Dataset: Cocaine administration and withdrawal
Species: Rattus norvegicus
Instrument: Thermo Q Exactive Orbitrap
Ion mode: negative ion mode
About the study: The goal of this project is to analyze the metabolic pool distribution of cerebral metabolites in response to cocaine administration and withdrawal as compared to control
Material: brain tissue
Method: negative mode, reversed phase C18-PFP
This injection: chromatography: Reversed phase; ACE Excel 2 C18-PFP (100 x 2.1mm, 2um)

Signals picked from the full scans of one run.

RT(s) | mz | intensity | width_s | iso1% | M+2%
314 | 436.4 | 1.7e4 | 2 | - | -
314 | 205.2 | 1.5e4 | 4 | - | -
314 | 688.4 | 1.5e4 | 2 | - | -
314 | 695.2 | 1.3e4 | 3 | - | -
314 | 487.2 | 1.3e4 | 3 | - | -
314 | 812.3 | 1.3e4 | 4 | - | -
314 | 665.4 | 1.3e4 | 5 | 68 | -
314 | 707.3 | 1.1e4 | 3 | - | -
314 | 711.0 | 1.1e4 | 3 | - | -
314 | 437.2 | 1.1e4 | 1 | - | -
314 | 850.5 | 1.0e4 | 5 | - | -
314 | 993.6 | 9.3e3 | 3 | 79 | -
314 | 338.1 | 9.2e3 | 4 | - | -
314 | 729.5 | 8.5e3 | 5 | - | -
314 | 405.3 | 8.5e3 | 10 | - | -
314 | 454.4 | 8.3e3 | 5 | - | -
314 | 231.2 | 7.8e3 | 3 | - | -
314 | 165.1 | 7.5e3 | 4 | - | -
314 | 605.9 | 2.5e4 | 2 | - | -
314 | 447.5 | 2.5e4 | 2 | - | -
314 | 425.3 | 2.5e4 | 3 | - | -
314 | 361.2 | 2.3e4 | 2 | - | -
314 | 466.1 | 1.8e4 | 2 | - | -
314 | 549.1 | 1.8e4 | 3 | - | -
314 | 631.1 | 1.7e4 | 3 | - | -
314 | 917.5 | 1.6e4 | 3 | - | -
314 | 836.8 | 1.6e4 | 2 | 78 | -
314 | 486.5 | 1.5e4 | 2 | - | -
314 | 679.2 | 1.3e4 | 2 | - | -
314 | 342.9 | 1.2e4 | 3 | - | -
314 | 515.2 | 1.2e4 | 2 | - | -
314 | 926.0 | 1.1e4 | 5 | - | -
314 | 519.1 | 1.1e4 | 3 | - | -
314 | 985.8 | 9.6e3 | 3 | - | -
314 | 538.4 | 9.1e3 | 3 | - | -
314 | 547.2 | 8.9e3 | 3 | - | -
314 | 598.5 | 8.7e3 | 6 | - | -
314 | 935.9 | 8.6e3 | 1 | - | -
314 | 161.1 | 7.7e3 | 1 | - | -
314 | 611.2 | 7.3e3 | 5 | - | -
